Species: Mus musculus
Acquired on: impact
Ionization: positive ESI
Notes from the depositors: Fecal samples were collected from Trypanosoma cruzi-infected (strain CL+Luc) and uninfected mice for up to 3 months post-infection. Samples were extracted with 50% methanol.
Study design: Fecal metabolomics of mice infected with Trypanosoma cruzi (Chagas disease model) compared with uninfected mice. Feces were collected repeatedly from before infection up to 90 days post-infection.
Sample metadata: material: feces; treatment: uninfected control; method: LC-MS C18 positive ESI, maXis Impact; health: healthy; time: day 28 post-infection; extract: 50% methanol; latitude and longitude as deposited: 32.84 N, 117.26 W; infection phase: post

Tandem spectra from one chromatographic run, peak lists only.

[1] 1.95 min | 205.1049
strong (>30%): 118.070 132.085 143.077 144.085 146.065
medium (5-30%): 91.060 115.059 117.063 119.073 130.070 142.070 147.068 159.096 170.064 188.075
weak (<5%): 116.062 131.076 144.050 145.087 155.064 160.080

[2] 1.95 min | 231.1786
strong (>30%): 70.071 86.102
medium (5-30%): 71.077 72.088 110.078 118.949 120.086 129.109 130.067 130.091 132.085 145.020

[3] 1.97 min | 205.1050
strong (>30%): 118.070 132.086 143.077 144.085 146.065
medium (5-30%): 91.060 115.059 117.064 119.073 130.070 142.070 147.069 155.065 159.096 170.065 188.075
weak (<5%): 116.062 131.075 133.090 145.090 160.081

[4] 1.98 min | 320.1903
strong (>30%): 116.076 132.085 159.096 161.098
medium (5-30%): 84.086 86.103 98.064 110.075 117.078 129.108 130.072 132.106 141.067 142.071 143.085 144.084 160.082 170.065 197.130 233.155 243.133 247.113

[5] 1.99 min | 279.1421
strong (>30%): 136.080
medium (5-30%): 70.071 91.059 116.076 119.054 123.085 186.941
weak (<5%): 84.049 84.087 86.102 117.067 118.072 120.081 121.090 137.084 147.048 147.117 249.037

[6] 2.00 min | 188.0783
strong (>30%): 115.059 118.070 143.077 146.065
medium (5-30%): 91.060 116.065 117.063 119.073 142.069 144.084 155.065 170.065
weak (<5%): 147.068

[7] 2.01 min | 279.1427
strong (>30%): 116.076 136.080
medium (5-30%): 70.071 91.059 100.082 119.054 120.085 123.083 137.085 203.944
weak (<5%): 84.051 84.085 86.102 114.060 117.079 186.940

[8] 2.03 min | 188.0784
strong (>30%): 115.059 118.070 143.077 144.085 146.065
medium (5-30%): 91.060 116.064 117.064 119.072 142.070 155.065 170.064
weak (<5%): 92.063 128.055 141.062 145.086 147.069

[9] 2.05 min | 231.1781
strong (>30%): 86.103
medium (5-30%): 69.077 84.088 97.971 110.074 115.061 118.949 142.070 170.065

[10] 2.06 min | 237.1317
strong (>30%): 107.055 120.086
medium (5-30%): 72.087 84.089 93.076 103.060 121.090 129.108 131.054 132.052 166.091 203.941 220.137 234.950

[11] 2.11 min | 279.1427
strong (>30%): 136.080
medium (5-30%): 70.071 91.060 100.081 116.076 118.091 119.053 123.084 137.085
weak (<5%): 72.086 84.086 110.076 114.061 118.069 122.075

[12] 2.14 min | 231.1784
strong (>30%): 86.103
medium (5-30%): 69.077 72.087 84.086
weak (<5%): 70.071 87.104 118.091 130.092 132.084 132.108 159.094 170.065

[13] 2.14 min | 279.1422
strong (>30%): 136.081
medium (5-30%): 70.072 91.060 100.082 116.076 118.092 119.054 123.084 137.082
weak (<5%): 92.060 110.075 120.057 120.087 122.078

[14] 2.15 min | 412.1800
strong (>30%): 159.097 188.075 189.079 203.107
medium (5-30%): 84.053 101.075 130.068 132.086 136.083 140.076 144.086 146.064 147.080 157.080 158.087 165.058 168.072 170.066 182.085 185.097 205.103 293.122

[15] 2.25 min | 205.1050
strong (>30%): 118.070 132.085 143.077 144.085 146.065
medium (5-30%): 91.060 115.059 117.064 119.073 130.070 142.070 147.068 155.065 159.096 170.064 188.075
weak (<5%): 116.062 131.075 133.089 145.088 160.081

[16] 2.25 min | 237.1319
strong (>30%): 120.086
medium (5-30%): 103.059 107.053 121.089 130.091 166.089
weak (<5%): 85.045 105.071 110.077 113.111 129.107 131.053 147.118 149.061 201.928 203.941 204.946

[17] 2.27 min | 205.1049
strong (>30%): 118.070 132.086 143.077 144.085 146.065
medium (5-30%): 91.060 115.059 117.063 119.073 130.070 142.070 147.068 155.065 159.096 170.065 188.075
weak (<5%): 116.063 131.075 133.089 145.088 160.080

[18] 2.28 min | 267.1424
strong (>30%): 120.086
medium (5-30%): 74.066 84.088 91.061 103.059 107.056 110.076 119.079 121.089 136.079 144.088 146.065 149.068 156.081 166.090 175.120 188.076
weak (<5%): 147.015

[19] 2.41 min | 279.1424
strong (>30%): 136.080
medium (5-30%): 70.072 91.060 116.076 119.054 120.086 123.084 137.083
weak (<5%): 100.080 107.054 118.071

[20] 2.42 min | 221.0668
strong (>30%): 108.074 185.085 186.094
medium (5-30%): 84.085 107.065 120.085 159.087 169.068 187.099
weak (<5%): 79.037 81.064 86.103 109.075 121.032 146.075 158.074 170.076

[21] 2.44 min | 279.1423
strong (>30%): 136.080
medium (5-30%): 91.060 116.076 119.054 120.086 137.083
weak (<5%): 70.071 107.055 118.070 120.057 123.084 147.047

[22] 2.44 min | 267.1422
strong (>30%): 120.086
medium (5-30%): 74.067 84.087 91.060 103.060 110.077 121.088 136.080 156.080 166.092
weak (<5%): 84.051 86.102 107.054 129.107 130.071 130.092 132.087 143.078 146.063 149.065 176.110 221.136

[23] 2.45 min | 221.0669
strong (>30%): 107.066 108.073 185.086 186.094
medium (5-30%): 110.077 120.085 159.083 169.067 170.077 187.097
weak (<5%): 80.054 86.102 103.061 109.075 132.051 147.119 158.076

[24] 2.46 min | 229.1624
strong (>30%): 70.072 86.102 116.076
medium (5-30%): 72.088 84.086 110.076 120.085 175.122
weak (<5%): 69.077 87.105 130.093 132.082 149.073 156.081 158.097 163.091 167.095

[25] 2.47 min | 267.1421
strong (>30%): 120.086
medium (5-30%): 74.067 110.076 121.088 149.064 166.090
weak (<5%): 84.051 84.086 91.060 103.057 129.106 130.092 131.057 132.085 136.080 144.087 156.079 158.103 160.082 175.129 176.112 209.090

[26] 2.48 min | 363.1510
strong (>30%): 260.107 304.096
medium (5-30%): 86.041 86.103 87.106 110.075 113.076 130.092 136.079 144.087 150.063 201.130 276.102 278.116 305.099
weak (<5%): 84.051 84.086 154.054 167.109 205.103 223.157 232.113

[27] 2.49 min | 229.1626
strong (>30%): 70.072 86.102 116.075
medium (5-30%): 69.077 72.089 84.086 110.076 117.079 175.123
weak (<5%): 87.105 120.084 129.106 130.091 147.119

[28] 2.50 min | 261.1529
strong (>30%): 84.050 86.102 132.106 143.123 198.116
medium (5-30%): 84.086 103.059 110.077 118.071 120.086 130.054 130.092 132.085 133.111 136.081 144.084 146.062 152.110 159.094 170.123 189.127 244.123

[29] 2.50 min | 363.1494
strong (>30%): 260.106 278.117 304.096
medium (5-30%): 84.047 86.041 86.103 110.076 111.062 121.109 130.054 130.070 132.083 136.077 147.118 150.059 167.111 176.075 185.171 223.156 232.112 305.096 318.221

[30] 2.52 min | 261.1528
strong (>30%): 84.050 86.102 132.107
medium (5-30%): 84.086 87.105 110.076 120.085 129.107 130.055 130.091 133.111 136.080 142.054 143.123 146.064 152.111 169.087 170.122 189.127 198.116 244.121
weak (<5%): 102.060

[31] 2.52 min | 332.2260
strong (>30%): 86.103 132.085 159.096 185.168
medium (5-30%): 72.087 84.049 84.087 101.076 110.075 116.076 129.106 130.069 130.091 132.104 136.081 144.086 147.117 166.055 170.066 183.079 213.162 317.114

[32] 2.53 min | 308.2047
strong (>30%): 137.112 221.168 264.210 266.190
medium (5-30%): 84.087 86.103 110.077 120.085 129.070 129.107 130.091 146.064 147.117 159.083 205.174 220.186 222.199 257.039 262.196 265.213 267.196
weak (<5%): 150.122

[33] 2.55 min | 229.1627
strong (>30%): 86.102 116.076
medium (5-30%): 69.076 70.072
weak (<5%): 72.086 84.087 87.106 110.077 117.079 175.123

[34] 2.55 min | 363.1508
strong (>30%): 260.106 278.117 304.096
medium (5-30%): 86.041 110.076 150.061 176.075 232.112 261.109 279.121 305.098
weak (<5%): 86.101 102.059 111.060 113.076 120.085 129.107 178.139 187.148 219.082 223.158 285.100

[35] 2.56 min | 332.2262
strong (>30%): 86.102 132.087 159.095
medium (5-30%): 72.087 84.052 84.087 102.060 110.075 130.071 130.093 136.080 138.059 142.069 144.086 155.085 160.098 166.056 170.064 175.123 185.169 187.110 242.154

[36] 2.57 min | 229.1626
strong (>30%): 70.071 86.102 116.076
medium (5-30%): 69.076
weak (<5%): 87.105 110.076 117.077

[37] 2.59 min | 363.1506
strong (>30%): 278.118 304.096
medium (5-30%): 72.087 84.050 84.087 86.041 86.103 110.076 119.085 120.085 129.108 130.092 132.109 140.075 147.116 167.113 178.138 187.147 223.159 260.106 285.101 305.104

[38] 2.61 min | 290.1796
strong (>30%): 74.067 86.102 131.087 132.107 143.122 189.128
medium (5-30%): 70.071 72.087 84.048 84.086 110.076 113.076 120.084 129.108 130.092 133.108 136.080 147.117 159.084 162.060 163.064 175.122

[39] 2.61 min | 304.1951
strong (>30%): 86.102 100.081 102.097 132.107 145.102
medium (5-30%): 74.066 84.086 101.079 110.075 123.122 127.092 129.108 130.091 136.080 137.112 146.086 156.078 173.097 187.148 203.143 233.152 302.198

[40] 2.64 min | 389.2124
strong (>30%): 84.050 86.103 129.071 132.107 167.086 195.081 212.107 213.091 240.104 243.138 371.197
medium (5-30%): 83.067 100.081 102.059 129.107 130.091 159.082 187.112 197.134 230.117 241.088 258.110

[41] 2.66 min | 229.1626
strong (>30%): 86.102 116.076
medium (5-30%): 70.072 72.087
weak (<5%): 84.086 117.078 130.091

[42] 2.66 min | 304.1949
strong (>30%): 100.081 132.106 145.102
medium (5-30%): 74.067 82.071 84.087 86.102 101.078 110.074 129.109 130.092 136.080 137.112 146.086 156.081 169.139 173.097 203.142 221.169 259.168 264.211 266.189

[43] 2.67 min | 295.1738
strong (>30%): 86.102 136.080
medium (5-30%): 84.086 87.105 91.059 110.076 119.054 120.085 123.049 129.107 130.091 137.065 143.052 147.048 147.117 165.059 166.061 182.085 187.111 233.098 236.129 295.176

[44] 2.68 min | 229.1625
strong (>30%): 70.072 72.087 86.102 116.076
weak (<5%): 84.087 87.106 117.079 132.107

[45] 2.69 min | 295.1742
strong (>30%): 86.102 136.080
medium (5-30%): 69.076 72.087 84.087 110.077 119.054 120.086 123.048 129.108 130.092 137.064 147.118 165.060 182.087
weak (<5%): 87.106 137.085 147.050 187.111 201.128 239.110 246.185

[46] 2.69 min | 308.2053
strong (>30%): 137.112 221.168 264.211 266.190
medium (5-30%): 86.102 110.076 138.115 205.173 220.185 222.172 222.202 262.196 265.214 267.192 290.189
weak (<5%): 84.086 100.081 128.112 130.092 150.119 203.159 246.201

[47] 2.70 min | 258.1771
strong (>30%): 70.071 72.087 84.050 86.102 110.077 138.097 158.097 170.065 175.123 183.118
medium (5-30%): 84.087 101.075 116.075 120.086 129.107 130.093 142.103 155.122 156.081 159.096 182.134 200.143

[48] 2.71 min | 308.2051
strong (>30%): 137.112 221.169 264.210 266.190
medium (5-30%): 138.115 205.174 220.185 222.172 222.201 262.195 265.214 267.194
weak (<5%): 84.087 86.103 110.077 128.112 130.091 150.120 163.128 203.158 246.201 290.191

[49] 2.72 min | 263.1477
strong (>30%): 70.071 170.065
medium (5-30%): 84.050 84.086 86.102 103.059 110.076 115.060 119.054 120.085 129.107 130.073 130.091 132.086 136.080 137.064 142.070 144.084 145.081 147.118 171.068 188.076

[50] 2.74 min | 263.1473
strong (>30%): 70.072 120.086 170.064
medium (5-30%): 84.049 84.088 86.102 107.055 110.076 121.089 129.106 130.091 136.081 137.065 142.069 144.083 145.080 156.081 159.094 171.067 188.074
weak (<5%): 118.070 263.145

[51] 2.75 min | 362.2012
strong (>30%): 86.102 140.076 203.107 243.137
medium (5-30%): 74.066 84.050 101.076 102.060 110.077 129.107 132.107 136.082 141.073 150.063 158.086 159.083 168.070 185.096 197.134 199.184 204.108 231.100

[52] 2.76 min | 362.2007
strong (>30%): 86.102 132.107 140.075 197.131 203.106 243.137
medium (5-30%): 74.066 84.050 84.085 101.077 102.061 110.076 124.080 130.092 136.080 141.073 158.086 159.082 168.070 185.097 199.184 231.101

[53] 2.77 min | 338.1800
strong (>30%): 136.081 165.059 182.085
medium (5-30%): 70.071 72.087 84.050 84.087 86.102 91.058 110.076 120.085 129.108 130.091 137.085 147.047 147.118 156.082 157.101 166.064 187.110 193.100 239.107

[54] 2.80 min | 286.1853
strong (>30%): 70.072 84.087 86.102 110.076 116.075 127.092 129.106 130.092 144.106 173.097 181.053 225.079
medium (5-30%): 72.086 120.086 136.080 141.107 143.121 147.117 155.086 156.081 226.082 229.159

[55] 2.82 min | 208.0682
strong (>30%): 162.059
medium (5-30%): 116.055 134.065 144.049 148.044 163.063
weak (<5%): 92.055

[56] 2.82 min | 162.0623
strong (>30%): 89.044 116.054 134.065 144.049 162.060
medium (5-30%): 91.058 105.050 106.070 107.054 117.059 133.057 145.052
weak (<5%): 79.060 117.039 135.068

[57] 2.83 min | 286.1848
strong (>30%): 70.072 127.092 181.053 225.081
medium (5-30%): 72.087 84.086 86.101 110.075 116.077 129.108 130.091 144.105 147.117 155.086 162.059 171.095 173.096 175.126 214.101 226.085 229.158 282.032

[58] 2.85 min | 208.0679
strong (>30%): 162.059
medium (5-30%): 116.054 134.065 144.049 148.044 163.062
weak (<5%): 92.055 145.052

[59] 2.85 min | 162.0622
strong (>30%): 89.044 116.054 134.064 144.050 162.059
medium (5-30%): 106.070 107.054 117.059 133.057 145.053
weak (<5%): 79.060 90.045 91.060 105.051 135.068

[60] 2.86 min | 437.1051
strong (>30%): 230.046
medium (5-30%): 162.060 208.064 231.049 264.022 282.032
weak (<5%): 116.075 163.063 190.054 229.157 246.011 283.035

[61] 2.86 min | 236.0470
strong (>30%): 162.059
medium (5-30%): 84.086 86.102 103.060 116.054 130.092 133.056 134.065 136.080 144.049 146.064 161.053 163.062 176.074 178.054 190.054 202.024 208.010 210.044 220.031 228.059
weak (<5%): 233.987

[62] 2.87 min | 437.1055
strong (>30%): 230.046
medium (5-30%): 162.059 231.049 264.021 282.031
weak (<5%): 116.075 163.063 190.055 208.065 229.158 246.010

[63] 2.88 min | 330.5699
strong (>30%): 162.059 282.031
medium (5-30%): 163.062 190.054 192.037 202.021 210.047 220.032 229.158 238.042 246.010 254.037 256.052 264.021
weak (<5%): 134.064 144.049 187.149 208.065 228.057 236.028 283.036 300.041
